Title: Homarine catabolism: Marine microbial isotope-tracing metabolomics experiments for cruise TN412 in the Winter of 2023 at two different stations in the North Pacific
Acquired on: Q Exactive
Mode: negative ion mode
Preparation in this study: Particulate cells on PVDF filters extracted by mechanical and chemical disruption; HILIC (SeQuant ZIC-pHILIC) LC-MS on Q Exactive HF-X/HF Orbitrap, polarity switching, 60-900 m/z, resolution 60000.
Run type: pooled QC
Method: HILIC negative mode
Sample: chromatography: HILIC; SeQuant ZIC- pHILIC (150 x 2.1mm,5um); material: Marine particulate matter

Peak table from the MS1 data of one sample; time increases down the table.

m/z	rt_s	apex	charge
212.018	1245	3.8e4	-
198.966	1247	4.1e4	-
71.013	1247	3.8e4	-
138.940	1247	3.5e4	-
117.928	1248	1.2e5	-
143.070	1249	3.1e4	-
148.961	1250	1.9e4	-
140.965	1251	3.1e4	-
220.936	1251	2.5e4	-
134.894	1252	2.4e4	-
164.983	1253	3.4e4	-
103.998	1253	2.8e4	-
96.976	1253	2.7e4	-
211.280	1253	2.3e4	-
152.983	1254	3.0e4	-
215.009	1254	2.5e4	-
266.929	1255	3.6e4	-
214.081	1256	8.5e4	-
172.916	1256	2.7e4	-
61.007	1258	5.7e4	-
96.008	1258	2.3e4	-
91.029	1259	1.2e5	-
133.051	1259	3.1e4	-
214.080	1260	9.3e4	-
61.017	1260	7.7e4	-
61.027	1260	6.2e4	-
107.024	1260	8.1e4	-
78.918	1260	4.2e4	-
108.019	1260	3.5e4	-
111.019	1260	2.6e4	-
212.874	1260	2.5e4	-
98.966	1260	2.5e4	-
61.002	1261	1.3e5	-
220.948	1261	2.9e4	-
103.039	1261	2.4e4	-
115.003	1263	2.4e4	-
61.009	1264	3.3e4	-
211.280	1265	2.6e4	-
61.017	1266	1.0e5	-
254.932	1267	3.9e4	-
228.070	1267	3.3e4	-
140.965	1268	4.3e4	-
120.988	1268	3.1e4	-
256.891	1269	2.8e4	-
199.170	1270	3.8e4	-
98.966	1271	4.0e4	-
136.051	1272	1.1e5	-
145.051	1272	9.7e4	-
122.035	1272	8.6e4	-
107.043	1272	6.7e4	-
82.040	1272	6.4e4	-
130.040	1272	5.9e4	-
110.035	1272	5.6e4	-
133.051	1272	5.0e4	-
147.067	1272	4.4e4	-
121.040	1272	2.7e4	-
114.019	1273	2.9e4	-
198.966	1273	2.8e4	-
227.035	1273	2.8e4	-
292.917	1273	2.1e4	-
74.993	1274	1.0e5	-
151.039	1274	3.3e4	-
143.915	1274	2.2e4	-
220.936	1275	2.9e4	-
88.987	1275	2.3e4	-
210.059	1276	1.0e5	-
111.936	1276	3.5e4	-
148.112	1277	4.2e4	-
103.039	1277	2.8e4	-
172.916	1277	2.3e4	-
235.121	1278	2.3e4	-
121.051	1279	6.5e4	-
61.004	1279	5.6e4	-
108.019	1279	4.9e4	-
95.979	1279	3.5e4	-
194.906	1279	2.5e4	-
143.107	1280	1.3e5	-
61.002	1280	7.7e4	-
211.280	1280	2.3e4	-
61.027	1281	5.7e4	-
283.630	1281	3.3e4	-
132.056	1281	1.8e5	-
148.051	1281	1.2e5	-
92.024	1281	1.2e5	-
105.045	1281	1.1e5	-
145.051	1281	1.1e5	-
163.062	1281	9.9e4	-
134.035	1281	9.6e4	-
131.035	1281	7.8e4	-
120.056	1281	7.8e4	-
95.024	1281	7.6e4	-
93.008	1281	7.5e4	-
86.024	1281	7.4e4	-
118.040	1281	6.8e4	-
90.009	1281	6.6e4	-
186.933	1281	6.1e4	-
125.035	1281	5.7e4	-
150.067	1281	5.5e4	-
175.062	1281	5.2e4	-
171.067	1281	5.2e4	-
97.040	1281	5.0e4	-
71.013	1281	4.3e4	-
189.078	1281	3.8e4	-
119.024	1281	3.5e4	-
137.035	1281	3.5e4	-
152.983	1281	3.2e4	-
140.046	1281	3.1e4	-
177.078	1281	2.8e4	-
91.029	1283	1.9e5	-
118.008	1283	1.8e5	-
68.013	1283	1.6e5	-
82.029	1283	1.2e5	-
65.997	1283	6.2e4	-
133.051	1283	5.6e4	-
123.055	1283	5.5e4	-
96.008	1283	4.0e4	-
138.066	1283	3.8e4	-
157.011	1283	3.6e4	-
113.035	1283	3.0e4	-
81.045	1284	9.2e4	-
159.067	1284	5.7e4	-
99.019	1284	4.6e4	-
111.019	1284	4.2e4	-
72.008	1284	3.2e4	-
328.925	1284	2.8e4	-
214.081	1285	1.1e5	-
61.009	1285	3.3e4	-
118.926	1285	3.2e4	-
112.998	1285	3.1e4	-
300.905	1285	3.1e4	-
61.005	1286	5.1e4	-
134.894	1286	2.3e4	-
96.996	1286	1.9e4	-
228.932	1287	4.7e4	-
78.958	1288	2.8e4	-
87.019	1289	4.0e4	-
61.008	1289	3.1e4	-
139.937	1290	4.7e4	-
148.961	1291	2.0e4	-
234.945	1292	2.9e4	-
61.017	1295	8.3e4	-
143.070	1295	3.3e4	-
172.916	1295	3.2e4	-
227.036	1295	2.9e4	-
292.917	1295	1.6e4	-
61.004	1296	5.7e4	-
116.079	1296	2.3e4	-
171.067	1296	2.1e4	-
136.948	1298	3.7e4	-
148.961	1298	2.4e4	-
184.937	1299	1.4e5	-
228.070	1299	2.4e4	-
137.035	1299	2.2e4	-
114.019	1299	1.9e4	-
61.002	1301	1.6e5	-
107.024	1301	3.7e4	-
111.019	1301	3.6e4	-
108.019	1301	2.5e4	-
71.013	1302	3.0e4	-
124.051	1302	2.2e4	-
78.918	1303	2.8e4	-
95.024	1304	5.4e4	-
130.040	1304	3.3e4	-
144.975	1304	2.6e4	-
94.029	1305	2.3e4	-
93.000	1305	2.3e4	-
160.935	1305	2.1e4	-
121.040	1305	1.8e4	-
80.011	1307	4.2e4	-
198.966	1307	3.1e4	-
228.940	1307	3.1e4	-
337.907	1307	2.9e4	-
214.081	1309	9.8e4	-
156.939	1309	3.0e4	-
61.027	1310	6.3e4	-
98.966	1310	4.0e4	-
237.124	1310	3.4e4	-
256.891	1310	3.2e4	-
143.915	1310	2.7e4	-
123.055	1315	3.8e4	-
107.024	1315	3.6e4	-
146.024	1316	3.9e4	-
328.925	1316	3.7e4	-
182.931	1317	2.7e4	-
111.019	1317	2.3e4	-
121.028	1318	1.3e5	-
107.035	1318	1.2e5	-
122.035	1318	5.1e4	-
130.040	1318	3.4e4	-
137.035	1318	2.4e4	-
171.067	1318	2.1e4	-
159.067	1318	2.0e4	-
65.997	1319	3.9e4	-
88.987	1319	2.3e4	-
61.002	1320	1.3e5	-
214.081	1320	1.3e5	-
121.051	1320	3.5e4	-
256.236	1320	3.4e4	-
234.945	1320	3.1e4	-
283.629	1321	3.2e4	-
